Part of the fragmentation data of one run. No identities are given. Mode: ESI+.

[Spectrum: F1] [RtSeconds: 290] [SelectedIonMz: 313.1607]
m/e;height %
98.071;5
149.072;4
179.085;4
179.105;3
189.159;3
209.118;15
210.136;3
237.108;3
239.157;3
253.176;4
255.158;4
266.248;3
272.885;5
273.013;3
275.092;3
296.786;3
311.182;5
313.161;100
$$$$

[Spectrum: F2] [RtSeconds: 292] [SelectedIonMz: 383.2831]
m/e;height %
171.138;100
172.140;12
365.255;11
$$$$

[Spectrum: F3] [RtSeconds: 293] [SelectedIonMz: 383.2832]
m/e;height %
171.138;100
172.141;12
365.252;10
$$$$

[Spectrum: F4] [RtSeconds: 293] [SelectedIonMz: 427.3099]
m/e;height %
171.137;100
172.141;9
409.279;15
$$$$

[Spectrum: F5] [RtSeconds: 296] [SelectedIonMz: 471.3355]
m/e;height %
171.137;100
172.141;11
453.304;18
454.309;6
$$$$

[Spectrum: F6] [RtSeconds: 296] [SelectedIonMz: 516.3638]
m/e;height %
89.059;4
133.085;5
171.137;100
172.141;10
497.332;20
498.336;5
514.358;27
$$$$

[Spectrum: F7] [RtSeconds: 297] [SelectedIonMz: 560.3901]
m/e;height %
89.059;5
133.085;6
171.137;100
172.141;11
541.358;26
542.362;7
558.385;60
$$$$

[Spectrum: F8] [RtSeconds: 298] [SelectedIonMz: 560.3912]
m/e;height %
89.059;5
133.085;5
171.137;100
172.141;10
541.358;27
542.362;8
558.385;60
$$$$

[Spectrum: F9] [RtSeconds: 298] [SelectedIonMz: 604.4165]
m/e;height %
89.059;7
133.085;6
171.138;100
172.141;11
585.385;19
586.386;6
602.412;64
$$$$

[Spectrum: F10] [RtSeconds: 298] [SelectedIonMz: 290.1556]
m/e;height %
109.100;3
152.062;4
161.064;4
163.030;6
171.139;17
172.141;4
183.077;3
189.039;4
196.084;6
205.089;4
207.216;3
218.102;9
227.103;8
233.080;5
251.081;12
277.094;10
288.240;3
290.156;100
$$$$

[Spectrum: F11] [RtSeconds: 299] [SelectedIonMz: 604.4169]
m/e;height %
89.059;6
133.085;6
171.138;100
172.140;12
585.385;19
586.388;5
602.411;62
$$$$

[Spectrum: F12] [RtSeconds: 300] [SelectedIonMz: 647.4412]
m/e;height %
89.059;6
133.085;7
171.137;100
172.141;11
629.410;12
630.414;4
647.440;24
$$$$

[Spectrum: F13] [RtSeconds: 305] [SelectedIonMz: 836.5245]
m/e;height %
90.066;6
133.086;13
147.122;8
169.099;6
171.137;100
175.099;7
177.109;13
198.203;6
220.128;8
291.082;7
317.193;7
339.197;11
431.023;6
569.292;6
612.242;7
675.310;6
732.461;6
836.530;73
$$$$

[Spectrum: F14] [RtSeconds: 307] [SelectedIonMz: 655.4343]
m/e;height %
98.985;17
145.100;8
147.118;8
307.242;6
309.252;7
325.254;32
326.262;8
335.232;11
343.133;9
353.244;20
371.258;100
372.258;20
373.271;12
389.270;54
390.272;15
391.284;7
653.278;13
655.432;21
$$$$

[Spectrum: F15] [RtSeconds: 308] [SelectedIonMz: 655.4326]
m/e;height %
98.983;21
165.128;9
199.149;11
267.171;12
307.242;9
325.254;46
335.241;8
343.129;15
353.247;23
354.248;13
371.258;100
372.255;26
389.267;66
390.281;17
391.282;17
652.387;12
653.275;7
655.436;28
$$$$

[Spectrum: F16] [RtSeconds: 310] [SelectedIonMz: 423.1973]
m/e;height %
93.068;8
137.133;10
145.099;8
151.071;17
171.137;15
203.122;9
224.177;12
242.982;13
343.125;13
357.120;12
360.172;9
364.183;12
384.193;9
391.164;11
409.152;10
411.156;14
421.215;14
423.199;100
$$$$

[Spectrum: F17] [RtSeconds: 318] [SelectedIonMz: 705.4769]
m/e;height %
135.118;4
185.155;10
215.181;6
339.266;4
357.279;100
358.281;22
375.286;5
$$$$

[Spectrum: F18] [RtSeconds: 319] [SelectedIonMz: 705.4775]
m/e;height %
161.130;5
163.149;5
185.154;17
189.169;5
195.142;5
211.149;4
221.150;6
247.166;4
357.278;100
358.281;27
359.284;7
375.291;7
$$$$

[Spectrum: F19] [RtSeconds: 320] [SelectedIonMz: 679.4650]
m/e;height %
101.063;5
121.098;4
123.083;5
177.106;4
197.115;4
299.206;6
321.243;12
323.258;8
335.167;8
376.195;5
405.167;8
484.445;4
542.310;4
547.254;4
575.378;4
644.829;4
677.415;14
679.462;100
$$$$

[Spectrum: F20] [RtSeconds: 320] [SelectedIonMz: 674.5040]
m/e;height %
117.090;23
175.134;16
197.154;16
233.173;13
241.172;13
330.210;17
335.160;24
357.145;36
359.229;14
415.435;14
437.238;21
495.283;13
533.855;13
572.143;13
657.463;30
658.484;22
672.453;25
674.498;100
$$$$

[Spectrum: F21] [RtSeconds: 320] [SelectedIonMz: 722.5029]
m/e;height %
195.139;4
339.266;4
357.278;100
358.280;27
359.287;5
375.289;15
410.325;35
411.328;6
415.280;20
423.170;5
$$$$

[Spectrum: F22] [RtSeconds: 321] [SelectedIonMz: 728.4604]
m/e;height %
323.254;6
415.282;100
416.285;26
417.294;6
433.290;18
726.500;5
$$$$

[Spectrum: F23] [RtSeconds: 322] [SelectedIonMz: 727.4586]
m/e;height %
323.256;6
357.278;11
358.283;10
411.327;4
413.267;23
414.272;6
415.282;100
416.286;36
433.292;18
434.296;5
725.337;4
$$$$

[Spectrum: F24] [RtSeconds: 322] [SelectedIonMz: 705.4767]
m/e;height %
215.180;5
247.168;5
337.251;8
339.268;8
355.263;30
356.267;9
357.278;100
358.281;26
373.273;33
374.277;8
375.288;10
$$$$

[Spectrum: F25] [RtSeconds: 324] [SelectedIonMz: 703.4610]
m/e;height %
121.103;6
149.134;6
171.139;8
173.131;5
215.175;5
225.166;5
227.180;5
235.173;5
247.166;8
337.251;26
355.263;100
356.267;24
357.278;72
358.283;17
373.275;92
374.275;22
375.283;7
405.155;5
$$$$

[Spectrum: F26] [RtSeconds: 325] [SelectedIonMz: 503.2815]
m/e;height %
114.053;3
121.097;3
131.083;8
133.097;4
147.121;4
171.139;12
172.138;3
187.144;5
247.164;6
261.179;3
354.179;3
367.200;8
385.728;3
461.186;3
500.249;3
501.312;5
501.340;4
503.281;100
$$$$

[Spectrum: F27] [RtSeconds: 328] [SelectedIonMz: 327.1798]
m/e;height %
91.052;5
105.067;6
107.086;6
129.069;5
131.082;9
131.111;4
133.095;5
137.079;5
149.131;9
171.094;5
193.151;4
197.104;6
217.197;5
308.288;6
311.276;5
316.188;6
325.147;6
327.177;100
$$$$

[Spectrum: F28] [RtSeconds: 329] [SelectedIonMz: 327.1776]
m/e;height %
91.054;15
93.073;9
121.101;8
131.084;9
147.076;7
149.134;14
151.115;8
155.069;8
205.155;8
207.171;8
267.188;7
280.135;10
285.285;8
301.326;9
303.149;10
325.135;11
325.169;11
327.180;100
$$$$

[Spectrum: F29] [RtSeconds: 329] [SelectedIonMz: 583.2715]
m/e;height %
145.102;5
171.138;9
192.059;5
201.165;4
202.167;4
261.186;6
341.207;4
402.240;4
403.209;6
461.251;6
463.232;7
464.230;6
469.166;5
521.269;24
523.255;19
524.271;6
581.295;99
583.276;100
$$$$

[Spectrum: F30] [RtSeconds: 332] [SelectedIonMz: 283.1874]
m/e;height %
83.081;7
85.101;9
93.069;9
98.980;10
149.133;9
162.043;10
163.147;7
165.127;11
181.155;8
187.145;6
190.966;7
192.096;9
226.131;6
253.081;4
263.223;8
265.238;5
281.288;9
283.185;100
$$$$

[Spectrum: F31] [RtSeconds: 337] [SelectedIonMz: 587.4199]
m/e;height %
133.085;6
199.169;100
200.172;12
569.390;33
570.394;11
587.420;27
$$$$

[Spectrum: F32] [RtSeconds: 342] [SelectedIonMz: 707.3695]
m/e;height %
89.059;24
133.091;12
177.112;22
199.169;11
227.198;21
344.228;20
349.180;40
350.175;11
363.196;11
367.199;10
371.166;10
385.149;10
595.024;12
605.419;12
606.423;30
627.460;49
705.384;11
707.365;100
$$$$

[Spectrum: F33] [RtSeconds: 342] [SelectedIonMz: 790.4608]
m/e;height %
89.059;5
199.170;8
689.519;5
693.477;100
694.480;38
695.481;16
790.470;4
$$$$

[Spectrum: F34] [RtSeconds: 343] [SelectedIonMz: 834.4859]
m/e;height %
133.085;6
199.170;7
733.565;11
734.561;7
737.501;100
738.505;49
739.510;9
$$$$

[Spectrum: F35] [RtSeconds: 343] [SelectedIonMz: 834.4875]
m/e;height %
732.538;4
733.551;9
734.547;8
737.503;100
738.506;35
739.510;10
$$$$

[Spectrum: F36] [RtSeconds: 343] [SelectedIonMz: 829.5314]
m/e;height %
89.058;15
133.086;18
175.087;6
177.111;7
221.137;10
257.245;6
290.228;5
301.276;6
715.519;5
732.545;75
733.549;49
734.553;11
737.502;100
738.502;6
825.382;7
825.474;7
826.376;10
827.386;11
$$$$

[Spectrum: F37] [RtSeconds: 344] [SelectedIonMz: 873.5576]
m/e;height %
89.059;7
117.090;5
131.071;5
133.090;5
213.222;5
257.249;6
265.169;5
301.279;6
408.234;5
759.539;8
776.491;6
776.569;90
777.576;32
778.578;13
779.577;7
781.528;100
782.544;16
856.562;7
$$$$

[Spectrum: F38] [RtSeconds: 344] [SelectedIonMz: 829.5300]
m/e;height %
85.099;4
89.060;6
133.086;32
177.109;8
219.136;5
257.243;5
419.171;4
715.522;12
716.515;9
732.472;4
732.547;85
733.547;38
734.567;6
737.500;100
738.507;16
825.366;9
826.395;11
827.374;6
$$$$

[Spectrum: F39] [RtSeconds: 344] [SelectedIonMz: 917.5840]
m/e;height %
89.058;11
117.087;9
133.087;15
177.110;6
257.251;7
677.975;5
678.976;4
803.582;9
820.503;4
820.601;91
821.605;38
822.615;11
823.600;7
825.553;100
826.561;22
841.529;6
913.458;8
914.443;9
$$$$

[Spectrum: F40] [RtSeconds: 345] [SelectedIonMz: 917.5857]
m/e;height %
89.060;7
133.085;23
169.198;6
177.118;6
178.113;6
245.934;5
257.243;6
301.272;13
309.200;7
559.332;5
677.977;8
803.582;8
820.603;100
821.603;34
822.613;9
825.555;86
826.562;15
900.579;5
$$$$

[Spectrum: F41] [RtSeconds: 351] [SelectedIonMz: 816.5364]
m/e;height %
89.060;21
133.084;16
171.137;100
172.142;18
177.109;10
197.116;11
199.133;11
209.133;12
215.126;42
297.244;14
385.182;9
732.549;14
733.549;21
737.507;29
738.497;14
813.367;9
813.507;7
816.532;60
$$$$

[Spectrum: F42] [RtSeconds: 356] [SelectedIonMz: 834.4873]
m/e;height %
733.554;10
734.555;7
737.502;100
738.508;42
739.511;10
$$$$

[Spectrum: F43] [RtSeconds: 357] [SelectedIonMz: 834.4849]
m/e;height %
733.550;6
734.560;5
737.502;100
738.504;43
739.502;7
$$$$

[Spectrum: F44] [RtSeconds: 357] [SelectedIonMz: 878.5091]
m/e;height %
777.577;9
778.585;7
781.528;100
782.531;49
783.539;13
$$$$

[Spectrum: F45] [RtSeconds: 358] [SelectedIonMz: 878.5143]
m/e;height %
777.587;7
778.578;6
781.530;100
782.529;38
783.534;11
$$$$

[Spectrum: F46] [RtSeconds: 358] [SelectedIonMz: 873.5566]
m/e;height %
89.060;7
133.085;17
177.113;18
213.224;5
257.247;9
759.553;7
776.572;100
777.581;43
778.580;14
781.527;96
782.534;18
$$$$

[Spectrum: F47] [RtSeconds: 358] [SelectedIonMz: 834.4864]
m/e;height %
733.554;5
737.503;100
738.505;33
739.503;11
$$$$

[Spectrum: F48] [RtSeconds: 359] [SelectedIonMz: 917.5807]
m/e;height %
89.059;9
133.085;15
177.108;12
221.130;4
229.149;4
257.247;6
789.989;4
803.579;8
820.600;94
821.600;45
822.614;18
825.556;100
826.563;30
901.566;4
$$$$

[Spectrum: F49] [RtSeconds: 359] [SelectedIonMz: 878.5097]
m/e;height %
777.581;10
781.529;100
782.533;43
783.539;12
$$$$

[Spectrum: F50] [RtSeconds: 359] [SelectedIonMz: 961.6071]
m/e;height %
89.056;5
133.084;9
177.110;5
301.272;6
847.597;6
864.625;100
865.566;6
865.631;45
866.635;15
869.582;85
870.585;25
944.578;9
949.530;4
$$$$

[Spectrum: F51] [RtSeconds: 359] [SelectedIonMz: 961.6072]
m/e;height %
89.059;7
133.084;18
169.193;5
177.113;15
221.136;12
301.271;6
385.181;7
847.612;7
848.603;5
864.628;99
865.624;39
866.633;8
869.454;4
869.581;100
870.581;27
871.601;6
944.598;7
949.549;4
$$$$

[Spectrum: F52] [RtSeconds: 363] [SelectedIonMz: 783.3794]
m/e;height %
89.061;13
133.086;10
145.100;13
171.137;27
541.314;10
601.335;13
661.369;17
702.383;10
721.382;18
723.361;9
724.359;11
773.503;8
779.433;13
779.516;10
780.388;14
781.398;70
781.510;14
783.384;100
$$$$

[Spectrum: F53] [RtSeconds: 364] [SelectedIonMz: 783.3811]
m/e;height %
124.080;10
129.071;8
131.084;10
133.086;20
141.068;8
185.130;13
242.283;11
483.271;8
484.282;8
541.315;12
543.304;7
604.310;11
661.352;10
721.372;22
723.374;16
781.401;98
781.492;8
783.379;100
$$$$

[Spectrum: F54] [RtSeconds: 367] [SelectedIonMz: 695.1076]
m/e;height %
89.059;71
117.089;20
133.085;100
177.111;41
221.138;19
247.207;22
255.213;36
291.234;23
315.233;25
451.228;20
577.294;23
615.339;26
616.347;23
637.321;40
692.389;18
693.123;45
693.458;41
695.108;55
$$$$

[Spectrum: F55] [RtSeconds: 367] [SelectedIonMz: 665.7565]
m/e;height %
85.101;27
87.043;17
89.058;85
121.064;25
133.085;94
155.099;17
165.089;17
177.110;53
221.139;27
247.205;23
291.231;29
658.095;19
658.432;25
659.751;29
660.086;32
663.772;37
664.105;55
665.758;100
$$$$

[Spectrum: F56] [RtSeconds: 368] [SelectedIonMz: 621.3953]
m/e;height %
85.100;24
87.043;26
89.058;100
102.069;19
117.090;18
121.063;21
133.085;99
165.089;16
177.111;67
221.137;36
243.151;21
247.205;24
291.231;28
393.971;19
614.402;17
616.056;23
619.748;20
621.398;60
$$$$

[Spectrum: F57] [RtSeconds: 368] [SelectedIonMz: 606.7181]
m/e;height %
85.099;28
87.042;25
89.058;91
121.063;22
124.080;15
133.085;100
165.089;21
166.090;22
177.112;69
199.124;15
221.137;30
247.204;21
291.229;28
451.231;14
599.389;16
601.043;20
601.380;15
606.718;34
$$$$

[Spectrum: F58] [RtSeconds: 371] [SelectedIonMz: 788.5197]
m/e;height %
89.059;13
133.085;17
177.112;8
227.200;100
228.203;16
247.206;7
291.234;5
773.523;5
788.519;26
$$$$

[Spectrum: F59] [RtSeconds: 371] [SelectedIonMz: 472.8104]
m/e;height %
89.059;13
133.085;9
177.111;5
183.175;5
227.200;100
228.204;13
464.294;5
$$$$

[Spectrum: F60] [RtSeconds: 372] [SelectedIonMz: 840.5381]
m/e;height %
89.059;1
133.086;1
227.201;11
228.204;7
229.206;2
639.359;3
836.584;6
837.502;3
837.587;3
838.009;3
840.538;100
$$$$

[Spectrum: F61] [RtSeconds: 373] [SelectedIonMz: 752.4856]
m/e;height %
133.086;2
227.200;5
228.204;4
229.205;2
551.304;2
748.534;3
749.538;3
752.486;100
$$$$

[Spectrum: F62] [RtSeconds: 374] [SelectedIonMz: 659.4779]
m/e;height %
89.059;5
133.085;6
227.200;100
228.204;14
641.448;15
642.451;6
659.477;24
$$$$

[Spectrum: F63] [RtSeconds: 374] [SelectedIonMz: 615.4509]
m/e;height %
89.059;5
133.085;5
227.200;100
228.204;14
597.422;13
598.425;5
615.451;15
$$$$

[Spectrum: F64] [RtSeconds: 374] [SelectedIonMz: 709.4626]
m/e;height %
707.456;100
709.462;10
$$$$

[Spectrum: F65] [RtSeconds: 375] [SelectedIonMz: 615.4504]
m/e;height %
89.059;4
133.085;5
227.200;100
228.203;15
597.421;18
598.424;7
615.451;20
$$$$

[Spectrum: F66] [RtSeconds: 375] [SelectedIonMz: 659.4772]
m/e;height %
89.059;5
133.085;6
227.200;100
228.204;15
641.447;10
659.477;18
$$$$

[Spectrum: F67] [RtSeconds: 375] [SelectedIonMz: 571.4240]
m/e;height %
227.200;100
228.203;15
553.394;16
554.397;5
571.424;11
$$$$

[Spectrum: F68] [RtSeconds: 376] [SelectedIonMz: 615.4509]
m/e;height %
133.085;5
227.200;100
228.203;15
597.421;18
598.424;6
615.450;18
$$$$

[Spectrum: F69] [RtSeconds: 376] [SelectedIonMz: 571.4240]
m/e;height %
227.200;100
228.204;16
553.395;16
554.398;5
571.424;11
$$$$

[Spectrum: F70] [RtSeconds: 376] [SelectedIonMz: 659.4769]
m/e;height %
89.059;5
133.085;6
227.200;100
228.204;15
641.448;11
642.451;4
659.477;20
$$$$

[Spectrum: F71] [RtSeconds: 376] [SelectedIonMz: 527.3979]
m/e;height %
227.200;100
228.204;15
509.369;15
510.373;4
527.398;5
$$$$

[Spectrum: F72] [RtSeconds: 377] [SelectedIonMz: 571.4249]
m/e;height %
133.085;4
227.201;100
228.204;16
553.396;21
554.399;6
571.425;13
$$$$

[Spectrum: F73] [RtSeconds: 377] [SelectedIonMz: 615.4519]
m/e;height %
89.059;4
133.085;5
227.200;100
228.204;15
597.421;14
598.425;5
615.451;15
$$$$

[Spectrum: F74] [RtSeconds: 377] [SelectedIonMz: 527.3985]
m/e;height %
227.200;100
228.204;14
509.369;17
510.372;5
527.397;5
$$$$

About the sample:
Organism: Homo sapiens
Instrument: maXis impact HD
Extract: 90% ethanol-water
Material: stool (fecal swab)
Method: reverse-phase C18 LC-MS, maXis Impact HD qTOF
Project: American Gut Phase 1 - Metabolomics
Tags: human, stool, fecal, metabolome
Accession: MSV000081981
